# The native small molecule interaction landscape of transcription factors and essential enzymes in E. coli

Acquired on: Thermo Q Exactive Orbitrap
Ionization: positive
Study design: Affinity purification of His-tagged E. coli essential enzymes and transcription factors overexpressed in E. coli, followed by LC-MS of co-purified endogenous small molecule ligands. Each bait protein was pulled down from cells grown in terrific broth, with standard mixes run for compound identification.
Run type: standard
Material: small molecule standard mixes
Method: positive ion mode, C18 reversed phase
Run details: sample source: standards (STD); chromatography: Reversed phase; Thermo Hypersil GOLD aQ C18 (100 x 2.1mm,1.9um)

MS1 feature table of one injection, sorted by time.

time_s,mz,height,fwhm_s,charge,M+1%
53,178.964,9.3e4,73,-,-
53,189.978,4.9e4,79,-,-
53,226.894,4.2e4,40,-,-
53,191.881,3.1e4,54,-,-
53,204.008,2.7e4,55,-,-
55,274.897,6.2e4,98,-,-
56,518.421,4.9e4,7,-,-
57,268.934,4.7e4,103,-,-
58,282.884,2.6e5,44,-,-
58,248.901,5.6e4,96,-,-
58,381.801,3.5e4,56,-,-
59,238.943,1.8e5,62,-,-
59,272.855,6.0e4,58,-,-
59,217.032,5.6e4,54,-,-
59,220.884,3.9e4,77,-,-
59,439.844,3.6e4,76,-,-
59,310.115,3.0e4,4,-,-
59,296.900,2.6e4,26,-,-
60,173.029,2.2e5,156,-,-
60,258.902,1.3e5,76,-,-
61,397.845,7.7e4,54,-,-
61,190.996,3.4e4,59,-,-
61,279.918,3.2e4,100,-,-
61,186.936,3.1e4,71,-,-
61,266.938,2.9e4,55,-,-
63,207.113,2.1e5,7,1,12
63,190.086,9.9e4,7,-,-
63,240.939,3.7e4,57,-,-
63,281.887,3.2e4,56,-,-
63,284.884,2.7e4,55,-,-
64,330.327,5.9e4,81,-,-
65,162.969,2.7e4,50,-,-
66,174.985,4.2e4,52,-,-
67,340.897,5.3e4,36,-,-
67,205.012,4.6e4,122,-,-
67,531.800,4.3e4,31,-,-
68,329.324,2.6e5,94,-,-
68,302.905,1.1e5,54,-,-
68,222.961,8.0e4,53,-,-
68,251.951,7.7e4,91,-,-
68,276.874,5.6e4,75,-,-
68,352.847,5.5e4,44,-,-
68,368.891,5.1e4,41,-,-
68,214.931,3.3e4,57,-,-
68,383.866,3.2e4,52,-,-
69,159.013,3.1e5,99,-,-
69,198.985,1.5e5,92,-,-
70,227.939,8.4e4,72,-,-
70,248.879,3.7e4,73,-,-
71,158.017,2.8e4,77,-,-
71,160.013,2.6e4,102,-,-
73,234.952,7.3e4,90,-,-
73,157.018,3.1e4,73,-,-
74,237.935,7.8e4,56,-,-
74,172.993,6.8e4,57,-,-
74,253.881,3.8e4,56,-,-
75,184.969,3.4e4,47,-,-
75,502.846,2.6e4,28,-,-
76,177.957,1.1e5,74,-,-
76,299.295,3.3e4,122,-,-
77,308.900,1.4e5,109,1,18
77,422.804,3.8e4,60,-,-
78,181.987,9.4e4,66,-,-
78,426.798,3.6e4,44,-,-
79,248.967,9.5e4,119,-,-
81,660.309,3.6e4,153,-,-
83,280.904,8.7e4,74,-,-
83,496.713,6.0e4,76,-,-
83,570.713,5.9e4,69,-,-
83,262.894,4.4e4,129,-,-
83,269.284,4.2e4,134,-,-
83,183.912,3.8e4,100,-,-
84,228.121,3.1e5,5,1,10
84,212.147,3.0e5,5,1,11
84,248.107,2.7e5,6,1,11
84,338.072,2.5e5,5,1,12
84,465.190,2.1e5,4,-,-
84,259.062,2.0e5,5,-,-
84,301.061,2.0e5,5,1,14
84,170.118,1.9e5,6,-,-
84,299.008,1.6e5,5,-,-
84,253.002,1.6e5,5,-,-
84,308.111,1.4e5,5,-,-
84,278.069,1.3e5,6,-,-
84,305.067,1.3e5,6,-,-
84,273.078,1.2e5,5,-,-
84,440.123,1.2e5,4,-,-
84,312.015,1.2e5,5,-,-
84,304.068,1.1e5,5,-,-
84,271.013,1.0e5,5,-,-
84,230.048,9.9e4,6,-,-
84,412.048,9.9e4,6,-,-
84,464.182,9.4e4,4,-,-
84,337.064,9.0e4,5,-,-
84,404.981,8.9e4,6,-,-
84,242.047,8.5e4,5,-,-
84,467.190,8.3e4,4,-,-
84,326.085,8.3e4,5,-,-
84,287.057,8.2e4,6,-,-
84,274.114,7.5e4,6,-,-
84,277.061,7.1e4,5,-,-
84,298.000,6.9e4,5,-,-
84,283.035,6.8e4,5,-,-
84,331.016,6.6e4,5,-,-
84,405.989,6.6e4,6,-,-
84,225.112,6.5e4,4,-,-
84,182.069,6.4e4,5,-,-
84,435.228,6.2e4,4,-,-
84,269.046,6.1e4,5,-,-
84,282.082,5.6e4,5,-,-
84,310.059,5.6e4,5,-,-
84,172.006,5.5e4,5,-,-
84,288.978,5.3e4,5,-,-
84,376.027,5.0e4,5,-,-
84,230.097,5.0e4,5,-,-
84,244.086,4.9e4,5,-,-
84,241.051,4.7e4,5,-,-
84,233.098,4.7e4,4,-,-
84,322.000,4.7e4,5,-,-
84,232.135,4.6e4,7,-,-
84,163.061,3.5e4,5,-,-
84,279.002,3.4e4,4,-,-
84,380.922,3.3e4,5,-,-
84,326.032,3.3e4,4,-,-
84,394.952,3.3e4,5,-,-
84,368.105,3.2e4,5,-,-
84,307.052,3.1e4,5,-,-
84,358.987,3.1e4,5,-,-
84,319.065,3.1e4,5,-,-
84,265.025,3.1e4,4,-,-
84,348.033,2.9e4,5,-,-
84,258.063,2.8e4,4,-,-
84,270.968,2.7e4,5,-,-
84,273.066,2.7e4,4,-,-
85,168.925,5.1e4,78,-,-
88,161.010,2.8e4,81,-,-
89,276.983,1.3e5,7,-,-
89,262.967,4.7e4,7,-,-
89,265.032,3.9e4,7,-,-
89,375.268,3.0e4,6,-,-
90,231.970,7.1e4,118,-,-
90,285.863,4.6e4,78,-,-
90,201.923,3.2e4,61,-,-
96,390.004,2.9e5,6,-,-
96,243.045,2.9e5,6,-,-
96,289.050,2.8e5,6,1,12
96,257.982,2.5e5,6,-,-
96,258.946,2.0e5,6,-,-
96,212.985,1.9e5,6,-,-
96,318.994,1.9e5,6,-,-
96,197.039,1.8e5,6,-,-
96,271.013,1.8e5,6,-,-
96,266.979,1.7e5,6,-,-
96,211.018,1.7e5,6,-,-
96,299.975,1.6e5,6,-,-
96,257.024,1.6e5,6,-,-
96,393.076,1.5e5,4,-,-
96,379.061,1.4e5,3,-,-
96,321.022,1.3e5,6,-,-
96,240.980,1.3e5,6,-,-
96,385.902,1.2e5,6,-,-
96,253.951,1.2e5,6,-,-
96,239.972,1.1e5,6,-,-
96,249.957,8.7e4,6,-,-
96,307.043,8.2e4,6,-,-
96,317.027,8.1e4,6,-,-
96,250.964,7.1e4,6,-,-
96,338.938,6.9e4,6,-,-
96,272.970,6.7e4,6,-,-
96,231.013,6.7e4,4,-,-
96,261.001,6.6e4,6,-,-
96,275.071,6.6e4,7,-,-
96,328.025,6.3e4,7,-,-
96,386.911,6.1e4,6,-,-
96,375.039,6.0e4,4,-,-
96,275.016,5.8e4,8,-,-
96,270.003,5.5e4,6,-,-
96,335.001,4.8e4,6,-,-
96,339.032,4.5e4,6,-,-
96,165.971,4.2e4,6,-,-
96,285.977,4.1e4,6,-,-
96,357.863,3.9e4,6,-,-
96,199.035,3.9e4,6,-,-
96,176.963,3.6e4,4,-,-
96,307.006,3.6e4,6,-,-
96,227.000,2.9e4,7,-,-
96,225.034,2.8e4,4,-,-
96,249.024,2.8e4,4,-,-
96,211.977,2.7e4,4,-,-
97,253.987,2.2e5,7,-,-
97,271.039,2.0e5,7,-,-
97,253.002,1.8e5,7,-,-
97,242.980,1.3e5,6,-,-
97,267.977,1.1e5,6,-,-
97,314.009,8.8e4,6,-,-
97,208.990,8.5e4,6,-,-
97,224.985,6.3e4,6,-,-
97,299.993,6.1e4,6,-,-
97,295.030,6.1e4,6,-,-
97,289.032,6.0e4,6,-,-
